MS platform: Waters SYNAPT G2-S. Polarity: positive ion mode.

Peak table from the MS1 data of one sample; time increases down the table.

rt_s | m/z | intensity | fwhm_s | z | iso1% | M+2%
290 | 327.122 | 1.5e3 | 5 | - | - | -
290 | 249.147 | 7.9e2 | 7 | - | - | -
290 | 125.096 | 6.0e2 | 11 | - | - | -
290 | 242.097 | 4.0e2 | 5 | - | - | -
292 | 102.013 | 2.7e3 | 148 | - | - | -
292 | 116.976 | 2.2e3 | 147 | - | - | -
292 | 130.008 | 1.8e3 | 145 | - | - | -
292 | 149.060 | 1.2e3 | 6 | - | - | -
292 | 267.156 | 1.2e3 | 7 | - | - | -
292 | 166.959 | 8.8e2 | 110 | - | - | -
292 | 233.081 | 5.2e2 | 5 | - | - | -
293 | 207.985 | 3.9e2 | 35 | - | - | -
294 | 482.166 | 5.4e2 | 5 | 1 | 31 | -
294 | 104.009 | 5.0e2 | 38 | - | - | -
295 | 289.108 | 5.0e2 | 7 | - | - | -
296 | 374.254 | 6.7e3 | 5 | 1 | 20 | -
296 | 226.053 | 2.5e3 | 5 | - | - | -
296 | 204.950 | 5.4e2 | 54 | - | - | -
298 | 475.123 | 8.6e2 | 6 | 1 | 51 | -
298 | 299.091 | 5.7e2 | 6 | - | - | -
299 | 233.119 | 5.2e2 | 5 | - | - | -
300 | 417.155 | 1.2e3 | 6 | - | - | -
300 | 144.992 | 1.1e3 | 58 | - | - | -
300 | 286.201 | 5.1e2 | 5 | - | - | -
301 | 164.107 | 7.4e2 | 5 | - | - | -
301 | 150.092 | 7.2e2 | 5 | - | - | -
301 | 137.988 | 6.0e2 | 77 | - | - | -
301 | 160.965 | 4.4e2 | 6 | - | - | -
302 | 194.118 | 7.9e2 | 6 | - | - | -
302 | 473.232 | 6.2e2 | 6 | 1 | 49 | -
302 | 159.957 | 5.8e2 | 34 | - | - | -
302 | 130.065 | 5.2e2 | 4 | - | - | -
303 | 251.161 | 1.3e3 | 5 | 1 | 21 | -
303 | 125.097 | 7.3e2 | 5 | - | - | -
303 | 209.118 | 6.1e2 | 5 | - | - | -
303 | 379.169 | 4.2e2 | 5 | - | - | -
303 | 411.162 | 4.2e2 | 6 | - | - | -
303 | 153.055 | 4.0e2 | 4 | - | - | -
303 | 230.118 | 4.0e2 | 5 | - | - | -
304 | 200.128 | 5.4e3 | 6 | 1 | 14 | -
304 | 138.964 | 4.8e2 | 47 | - | - | -
304 | 284.119 | 4.3e2 | 8 | - | - | -
304 | 244.092 | 4.2e2 | 5 | - | - | -
304 | 298.107 | 3.9e2 | 4 | - | - | -
304 | 154.123 | 3.8e2 | 5 | - | - | -
305 | 393.190 | 5.4e2 | 4 | - | - | -
305 | 190.944 | 4.9e2 | 35 | - | - | -
306 | 106.992 | 6.8e2 | 47 | - | - | -
306 | 194.954 | 6.3e2 | 68 | - | - | -
306 | 444.165 | 4.3e2 | 5 | - | - | -
307 | 237.148 | 8.6e2 | 6 | - | - | -
307 | 219.138 | 7.8e2 | 7 | - | - | -
307 | 267.156 | 7.7e2 | 6 | - | - | -
308 | 433.174 | 4.8e2 | 4 | - | - | -
308 | 199.091 | 4.0e2 | 6 | - | - | -
308 | 411.194 | 3.8e2 | 6 | - | - | -
310 | 241.075 | 2.1e3 | 8 | 1 | 14 | -
310 | 225.110 | 2.0e3 | 8 | - | - | -
310 | 273.091 | 1.5e3 | 8 | - | - | -
310 | 429.206 | 1.2e3 | 7 | - | - | -
310 | 301.107 | 1.1e3 | 8 | - | - | -
310 | 268.112 | 9.9e2 | 8 | - | - | -
310 | 227.086 | 6.8e2 | 6 | - | - | -
310 | 259.095 | 6.8e2 | 6 | - | - | -
310 | 305.063 | 5.1e2 | 6 | - | - | -
310 | 153.023 | 4.6e2 | 6 | - | - | -
310 | 263.058 | 4.3e2 | 7 | - | - | -
310 | 179.107 | 3.9e2 | 5 | - | - | -
311 | 287.118 | 2.5e3 | 9 | 1 | 22 | -
311 | 527.170 | 1.0e3 | 5 | - | - | -
311 | 245.096 | 1.0e3 | 8 | - | - | -
311 | 316.072 | 8.0e2 | 7 | - | - | -
311 | 458.160 | 5.8e2 | 4 | - | - | -
311 | 255.081 | 4.7e2 | 7 | - | - | -
311 | 459.162 | 4.2e2 | 6 | - | - | -
311 | 223.065 | 4.2e2 | 8 | - | - | -
312 | 240.159 | 3.3e3 | 5 | - | - | -
312 | 396.237 | 1.7e3 | 5 | 1 | 26 | -
312 | 147.117 | 6.6e2 | 6 | - | - | -
312 | 269.081 | 6.1e2 | 5 | - | - | -
313 | 271.096 | 4.9e3 | 5 | 1 | 17 | -
313 | 253.143 | 4.9e2 | 17 | - | - | -
314 | 447.128 | 4.0e3 | 5 | - | - | -
314 | 493.131 | 6.4e2 | 4 | - | - | -
314 | 342.229 | 4.6e2 | 5 | - | - | -
315 | 317.101 | 6.3e2 | 4 | - | - | -
316 | 131.003 | 1.1e3 | 21 | - | - | -
317 | 285.075 | 5.4e3 | 4 | - | - | -
317 | 505.097 | 2.1e3 | 5 | - | - | -
318 | 125.986 | 8.5e2 | 20 | - | - | -
320 | 227.201 | 1.2e3 | 8 | - | - | -
320 | 185.117 | 4.5e2 | 4 | - | - | -
322 | 241.075 | 3.5e3 | 6 | - | - | -
322 | 287.118 | 3.2e3 | 6 | - | - | -
322 | 175.148 | 1.6e3 | 5 | - | - | -
322 | 121.102 | 1.5e3 | 3 | - | - | -
322 | 247.092 | 1.1e3 | 6 | - | - | -
322 | 411.197 | 8.7e2 | 7 | - | - | -
322 | 255.081 | 8.6e2 | 5 | - | - | -
322 | 123.117 | 5.9e2 | 9 | - | - | -
322 | 227.086 | 5.7e2 | 6 | - | - | -
323 | 225.110 | 3.0e3 | 5 | - | - | -
323 | 247.133 | 2.0e3 | 5 | - | - | -
323 | 301.106 | 1.4e3 | 8 | - | - | -
323 | 245.097 | 1.0e3 | 5 | - | - | -
325 | 237.148 | 5.6e2 | 12 | - | - | -
326 | 235.132 | 6.0e2 | 22 | - | - | -
327 | 251.127 | 1.2e3 | 6 | - | - | -
327 | 221.153 | 6.4e2 | 9 | - | - | -
329 | 271.060 | 1.4e3 | 5 | - | - | -
332 | 372.167 | 2.4e3 | 5 | 2 | 40 | -
332 | 727.363 | 1.9e3 | 5 | - | - | -
332 | 266.138 | 1.5e3 | 6 | - | - | -
332 | 729.339 | 1.2e3 | 4 | - | - | -
334 | 235.133 | 1.7e3 | 5 | - | - | -
334 | 121.102 | 1.0e3 | 16 | - | - | -
334 | 125.987 | 8.3e2 | 39 | - | - | -
337 | 177.164 | 3.1e3 | 9 | - | - | -
337 | 107.086 | 6.0e2 | 8 | - | - | -
338 | 219.138 | 1.0e3 | 12 | - | - | -
338 | 177.128 | 8.5e2 | 14 | - | - | -
338 | 235.168 | 6.0e2 | 9 | - | - | -
341 | 209.117 | 5.9e3 | 6 | - | - | -
341 | 411.199 | 1.8e3 | 11 | - | - | -
341 | 381.027 | 7.7e2 | 7 | - | - | -
341 | 395.240 | 6.5e2 | 11 | - | - | -
342 | 399.271 | 2.6e3 | 6 | - | - | -
342 | 251.164 | 2.5e3 | 3 | - | - | -
342 | 198.112 | 6.1e2 | 12 | - | - | -
343 | 325.199 | 2.0e3 | 6 | - | - | -
344 | 244.154 | 8.1e3 | 4 | - | - | -
344 | 266.137 | 3.2e3 | 4 | - | - | -
344 | 226.144 | 1.8e3 | 5 | - | - | -
344 | 263.163 | 1.6e3 | 8 | - | - | -
344 | 113.964 | 8.9e2 | 97 | - | - | -
344 | 151.113 | 8.4e2 | 9 | - | - | -
345 | 285.075 | 6.9e3 | 4 | - | - | -
345 | 221.154 | 1.5e3 | 10 | - | - | -
345 | 236.168 | 8.7e2 | 28 | - | - | -
346 | 304.121 | 4.0e3 | 5 | - | - | -
346 | 137.096 | 1.4e3 | 4 | - | - | -
346 | 109.102 | 9.8e2 | 10 | - | - | -
346 | 194.118 | 9.3e2 | 10 | - | - | -
347 | 239.164 | 3.8e3 | 5 | - | - | -
347 | 295.153 | 1.4e3 | 6 | - | - | -
350 | 1104.898 | 7.4e3 | 11 | - | - | -
351 | 1108.077 | 8.6e3 | 11 | 1 | 81 | -
351 | 984.118 | 7.8e3 | 8 | - | - | -
351 | 1165.699 | 7.2e3 | 7 | - | - | -
351 | 1108.020 | 7.2e3 | 11 | 1 | 83 | -
351 | 1043.352 | 7.0e3 | 9 | - | - | -
351 | 1046.462 | 6.8e3 | 11 | 2 | 87 | -
351 | 1107.962 | 6.8e3 | 13 | - | - | -
351 | 1096.495 | 6.4e3 | 5 | - | - | -
351 | 981.856 | 6.3e3 | 5 | - | - | -
351 | 982.809 | 6.0e3 | 8 | - | - | -
352 | 1035.958 | 8.4e3 | 5 | - | - | -
352 | 1107.196 | 8.0e3 | 7 | - | - | -
352 | 1108.256 | 7.7e3 | 11 | - | - | -
352 | 1107.430 | 7.3e3 | 11 | - | - | -
352 | 1177.518 | 7.3e3 | 13 | - | - | -
352 | 1045.795 | 6.8e3 | 9 | - | - | -
352 | 1107.138 | 6.8e3 | 4 | 1 | 96 | -
352 | 1108.372 | 6.3e3 | 11 | - | - | -
352 | 1176.706 | 5.7e3 | 12 | 2 | 127 | -
352 | 1177.269 | 5.5e3 | 4 | - | - | -
352 | 1176.395 | 5.1e3 | 13 | - | - | -
352 | 1105.373 | 5.0e3 | 6 | - | - | -
353 | 1176.580 | 8.2e3 | 4 | 1 | 67 | -
353 | 1037.627 | 8.1e3 | 10 | - | - | -
353 | 1099.494 | 7.4e3 | 10 | 3 | 181 | -
353 | 1177.330 | 7.2e3 | 11 | - | - | -
353 | 1174.520 | 7.0e3 | 6 | - | - | -
353 | 1107.311 | 6.7e3 | 11 | - | - | -
353 | 1168.148 | 6.6e3 | 10 | - | - | -
353 | 1107.548 | 5.9e3 | 7 | - | - | -
353 | 1045.850 | 5.6e3 | 12 | - | - | -
354 | 890.966 | 8.1e3 | 6 | 3 | 105 | -
354 | 1107.487 | 8.0e3 | 7 | - | - | -
354 | 891.585 | 7.9e3 | 5 | 3 | 167 | -
354 | 1038.182 | 7.3e3 | 7 | 2 | 175 | -
354 | 1038.349 | 7.1e3 | 9 | 3 | 178 | -
354 | 1109.316 | 6.6e3 | 7 | - | - | -
354 | 1107.900 | 6.2e3 | 13 | - | - | -
354 | 1102.657 | 5.3e3 | 7 | - | - | -
355 | 936.914 | 7.9e3 | 6 | - | - | -
355 | 1047.632 | 6.6e3 | 7 | - | - | -
355 | 1045.739 | 6.5e3 | 7 | 2 | 90 | -
355 | 1110.960 | 6.2e3 | 7 | - | - | -
355 | 983.646 | 6.2e3 | 8 | - | - | -
355 | 1167.772 | 6.1e3 | 8 | 2 | 147 | -
355 | 1103.721 | 5.9e3 | 9 | - | - | -
355 | 1107.841 | 5.6e3 | 11 | - | - | -
357 | 1108.196 | 6.7e3 | 13 | - | - | -
357 | 1110.722 | 5.6e3 | 6 | - | - | -
357 | 1176.958 | 5.6e3 | 12 | - | - | -
371 | 995.232 | 6.3e3 | 8 | - | - | -
373 | 1050.963 | 8.2e3 | 10 | - | - | -
373 | 1100.304 | 2.1e3 | 11 | - | - | -
374 | 1112.735 | 8.6e3 | 11 | - | - | -
374 | 1037.177 | 6.6e3 | 9 | - | - | -
374 | 1101.967 | 2.8e3 | 10 | - | - | -
374 | 985.699 | 2.5e3 | 22 | - | - | -
375 | 995.122 | 7.7e3 | 10 | - | - | -
375 | 985.910 | 6.6e3 | 11 | - | - | -
376 | 1169.948 | 6.8e3 | 10 | - | - | -
377 | 1169.580 | 7.2e3 | 8 | - | - | -
378 | 1039.839 | 6.3e3 | 8 | 3 | 117 | -
378 | 982.116 | 1.9e3 | 16 | - | - | -
379 | 1100.839 | 1.9e3 | 4 | - | - | -
380 | 1181.460 | 4.2e3 | 4 | - | - | -
380 | 985.949 | 2.3e3 | 7 | - | - | -
381 | 1040.063 | 7.6e3 | 6 | - | - | -
382 | 982.478 | 7.1e3 | 6 | - | - | -
382 | 1181.580 | 3.5e3 | 5 | - | - | -
383 | 1112.596 | 8.4e3 | 10 | - | - | -
383 | 1100.713 | 6.6e3 | 7 | - | - | -
384 | 1039.685 | 7.6e3 | 5 | - | - | -
384 | 1100.780 | 6.3e3 | 6 | - | - | -
384 | 1169.509 | 6.0e3 | 6 | - | - | -
384 | 237.149 | 3.7e3 | 6 | - | - | -
385 | 1101.601 | 7.4e3 | 11 | - | - | -
385 | 1101.909 | 5.5e3 | 6 | - | - | -
385 | 985.594 | 2.5e3 | 10 | - | - | -
385 | 936.409 | 1.4e3 | 11 | - | - | -
385 | 982.427 | 1.4e3 | 8 | - | - | -
386 | 1166.512 | 7.3e3 | 6 | - | - | -
386 | 1181.696 | 6.4e3 | 4 | - | - | -
386 | 1169.132 | 5.5e3 | 4 | - | - | -
386 | 1166.338 | 5.1e3 | 7 | - | - | -
386 | 985.434 | 1.8e3 | 8 | - | - | -
387 | 1036.624 | 3.0e3 | 14 | - | - | -
387 | 1166.454 | 2.5e3 | 12 | - | - | -
387 | 985.009 | 1.2e3 | 16 | - | - | -
389 | 1112.254 | 2.1e3 | 8 | - | - | -
389 | 984.850 | 1.9e3 | 11 | - | - | -
389 | 984.906 | 1.7e3 | 10 | - | - | -
389 | 985.797 | 1.4e3 | 19 | - | - | -
389 | 984.639 | 1.2e3 | 13 | - | - | -
389 | 985.329 | 1.1e3 | 9 | - | - | -
390 | 1097.840 | 7.6e3 | 5 | - | - | -
390 | 1101.838 | 5.0e3 | 6 | - | - | -
390 | 1039.514 | 2.5e3 | 14 | - | - | -
390 | 1037.011 | 2.2e3 | 7 | - | - | -
390 | 1040.070 | 1.3e3 | 7 | - | - | -
391 | 1039.227 | 1.5e3 | 11 | - | - | -
391 | 933.163 | 1.0e3 | 9 | - | - | -
392 | 1170.323 | 3.9e3 | 11 | - | - | -
393 | 1036.958 | 2.1e3 | 17 | - | - | -
393 | 1101.894 | 1.7e3 | 9 | - | - | -
393 | 1037.170 | 1.2e3 | 15 | - | - | -
393 | 936.264 | 8.4e2 | 9 | - | - | -
394 | 1100.417 | 1.4e3 | 5 | - | - | -
394 | 1097.428 | 1.1e3 | 8 | - | - | -
394 | 1003.228 | 1.1e3 | 7 | - | - | -
395 | 1050.456 | 5.1e3 | 6 | - | - | -
395 | 1181.899 | 1.2e3 | 6 | - | - | -
395 | 1166.640 | 7.4e2 | 8 | - | - | -
396 | 1101.481 | 2.9e3 | 16 | - | - | -
396 | 1101.189 | 1.5e3 | 11 | - | - | -
396 | 1100.835 | 1.4e3 | 10 | - | - | -
396 | 984.743 | 1.3e3 | 4 | - | - | -
397 | 1100.535 | 8.6e3 | 4 | - | - | -
397 | 985.113 | 9.9e2 | 10 | - | - | -
398 | 985.484 | 1.4e3 | 4 | - | - | -
398 | 1039.960 | 1.1e3 | 16 | - | - | -
398 | 1112.440 | 1.1e3 | 15 | - | - | -
399 | 1040.234 | 2.1e3 | 11 | - | - | -
399 | 1039.172 | 1.6e3 | 5 | - | - | -
399 | 1097.785 | 1.2e3 | 9 | - | - | -
399 | 1040.731 | 7.0e2 | 9 | - | - | -
400 | 1170.329 | 7.2e3 | 5 | - | - | -
400 | 1169.067 | 5.4e3 | 8 | - | - | -
401 | 1100.421 | 1.4e3 | 9 | - | - | -
401 | 1112.196 | 9.7e2 | 10 | - | - | -
401 | 1182.020 | 9.7e2 | 11 | - | - | -
401 | 936.455 | 7.0e2 | 10 | - | - | -
402 | 1101.252 | 2.2e3 | 8 | - | - | -
402 | 1169.156 | 1.1e3 | 12 | - | - | -
402 | 1037.012 | 1.0e3 | 8 | - | - | -
403 | 1101.421 | 1.8e3 | 12 | - | - | -
403 | 219.137 | 1.7e3 | 6 | - | - | -
403 | 1039.621 | 1.2e3 | 9 | - | - | -
403 | 1166.323 | 1.1e3 | 6 | - | - | -
405 | 984.955 | 1.7e3 | 6 | - | - | -
405 | 1181.644 | 1.6e3 | 7 | - | - | -
405 | 1097.898 | 1.3e3 | 6 | - | - | -
405 | 1112.368 | 1.3e3 | 13 | - | - | -
405 | 984.850 | 1.2e3 | 8 | - | - | -
405 | 250.178 | 1.2e3 | 6 | - | - | -
405 | 1050.683 | 1.2e3 | 12 | - | - | -
405 | 1181.717 | 1.1e3 | 7 | - | - | -
405 | 1036.561 | 8.5e2 | 10 | - | - | -
405 | 158.003 | 5.4e2 | 25 | - | - | -
406 | 1101.436 | 1.4e3 | 8 | - | - | -
406 | 1169.346 | 1.1e3 | 7 | - | - | -
407 | 237.149 | 1.3e3 | 15 | - | - | -
407 | 1112.316 | 9.9e2 | 6 | - | - | -
408 | 1169.579 | 1.0e3 | 14 | - | - | -
408 | 116.976 | 9.2e2 | 27 | - | - | -
408 | 974.496 | 7.1e2 | 13 | - | - | -
409 | 1166.696 | 6.7e2 | 6 | - | - | -
410 | 439.229 | 8.7e2 | 4 | - | - | -
411 | 368.150 | 8.5e3 | 5 | 1 | 14 | -
411 | 384.116 | 6.4e3 | 4 | 1 | 14 | -
411 | 390.132 | 1.5e3 | 5 | - | - | -
411 | 416.131 | 1.1e3 | 4 | - | - | -
412 | 1100.658 | 1.1e3 | 7 | - | - | -
413 | 1166.197 | 1.4e3 | 15 | - | - | -
414 | 1036.790 | 7.3e2 | 11 | - | - | -
414 | 1101.775 | 5.9e2 | 8 | - | - | -
415 | 1169.143 | 9.2e2 | 8 | - | - | -
415 | 1170.505 | 5.3e2 | 8 | - | - | -
415 | 1100.775 | 5.0e2 | 9 | - | - | -
417 | 1036.625 | 5.9e2 | 8 | 3 | 95 | -
417 | 357.167 | 4.1e2 | 11 | - | - | -
418 | 1169.194 | 7.7e2 | 11 | 1 | 85 | -
418 | 1040.180 | 7.2e2 | 8 | - | - | -
418 | 1040.618 | 6.3e2 | 10 | - | - | -
418 | 102.013 | 5.6e2 | 19 | - | - | -
418 | 1039.224 | 4.6e2 | 9 | - | - | -
419 | 1166.389 | 9.9e2 | 7 | - | - | -
419 | 1040.458 | 9.5e2 | 7 | - | - | -
419 | 1170.072 | 5.8e2 | 10 | - | - | -
420 | 1036.735 | 8.3e2 | 9 | - | - | -
420 | 1100.542 | 8.2e2 | 12 | - | - | -
420 | 1101.474 | 8.0e2 | 13 | - | - | -
420 | 1097.536 | 6.5e2 | 8 | - | - | -
420 | 113.964 | 4.4e2 | 12 | - | - | -
421 | 1169.397 | 7.4e2 | 10 | - | - | -
421 | 309.209 | 4.4e2 | 8 | - | - | -
421 | 350.230 | 3.8e2 | 11 | - | - | -
422 | 330.174 | 1.8e3 | 5 | - | - | -
422 | 1170.328 | 8.5e2 | 11 | - | - | -
422 | 1100.715 | 6.3e2 | 19 | - | - | -
423 | 1170.259 | 1.0e3 | 15 | - | - | -
423 | 1040.286 | 7.4e2 | 11 | - | - | -
423 | 1170.008 | 5.2e2 | 12 | - | - | -
423 | 103.009 | 4.7e2 | 8 | - | - | -
424 | 308.207 | 8.6e2 | 28 | - | - | -
425 | 125.987 | 4.5e2 | 16 | - | - | -
425 | 1101.314 | 4.0e2 | 6 | - | - | -
429 | 1101.544 | 4.8e2 | 6 | - | - | -
431 | 329.172 | 1.3e3 | 3 | - | - | -
432 | 145.031 | 5.7e2 | 31 | - | - | -
432 | 423.235 | 5.1e2 | 7 | - | - | -
433 | 235.167 | 5.1e2 | 6 | - | - | -
433 | 104.009 | 3.8e2 | 26 | - | - | -
435 | 144.992 | 6.7e2 | 63 | - | - | -
438 | 228.269 | 1.1e3 | 3 | - | - | -
441 | 357.206 | 1.1e3 | 5 | - | - | -
441 | 336.250 | 1.1e3 | 7 | - | - | -
443 | 338.265 | 1.3e3 | 3 | - | - | -
445 | 119.086 | 2.6e3 | 3 | - | - | -
447 | 633.357 | 1.1e3 | 6 | - | - | -
448 | 285.203 | 9.8e2 | 3 | - | - | -
450 | 337.237 | 6.9e2 | 9 | - | - | -
450 | 186.186 | 5.2e2 | 7 | - | - | -
451 | 674.505 | 4.5e2 | 5 | - | - | -
451 | 348.326 | 4.5e2 | 7 | 1 | 35 | -
451 | 171.149 | 3.9e2 | 26 | - | - | -
452 | 268.264 | 6.7e3 | 5 | - | - | -
452 | 337.234 | 1.1e3 | 9 | - | - | -
454 | 329.317 | 3.3e3 | 4 | - | - | -
454 | 350.254 | 1.9e3 | 21 | - | - | -
454 | 323.161 | 5.4e2 | 5 | - | - | -
454 | 341.118 | 5.0e2 | 6 | - | - | -
455 | 307.188 | 1.7e3 | 8 | 1 | 19 | -
457 | 346.310 | 2.2e3 | 4 | - | - | -
457 | 336.252 | 9.0e2 | 15 | - | - | -
458 | 351.257 | 5.8e2 | 19 | - | - | -
458 | 139.988 | 5.0e2 | 61 | - | - | -
458 | 304.299 | 4.3e2 | 5 | - | - | -
459 | 175.133 | 6.9e3 | 4 | - | - | -
459 | 103.076 | 5.6e3 | 4 | - | - | -
459 | 337.255 | 4.6e2 | 7 | - | - | -
463 | 320.256 | 3.7e3 | 3 | - | - | -
463 | 280.264 | 1.0e3 | 14 | - | - | -
463 | 228.269 | 8.2e2 | 4 | - | - | -
464 | 732.544 | 5.0e2 | 5 | - | - | -
465 | 334.236 | 1.1e3 | 11 | 1 | 24 | -
466 | 823.314 | 2.7e3 | 3 | - | - | -
466 | 374.326 | 2.0e3 | 3 | - | - | -
466 | 839.288 | 1.5e3 | 3 | - | - | -
467 | 818.358 | 2.5e3 | 5 | - | - | -
467 | 212.237 | 7.6e2 | 5 | - | - | -
467 | 346.310 | 4.7e2 | 4 | - | - | -
468 | 242.285 | 4.4e2 | 7 | - | - | -
470 | 337.274 | 1.5e3 | 6 | - | - | -
470 | 200.200 | 1.1e3 | 8 | - | - | -
471 | 520.340 | 7.0e3 | 3 | - | - | -
471 | 579.291 | 7.9e2 | 5 | 1 | 45 | -
473 | 327.079 | 2.8e3 | 5 | - | - | -
474 | 568.339 | 3.2e3 | 3 | - | - | -
474 | 355.284 | 6.8e2 | 6 | - | - | -
474 | 347.125 | 5.6e2 | 5 | - | - | -
475 | 279.232 | 1.4e3 | 4 | - | - | -
476 | 318.241 | 6.8e3 | 3 | - | - | -
476 | 337.274 | 2.2e3 | 4 | - | - | -
476 | 296.259 | 1.6e3 | 13 | - | - | -
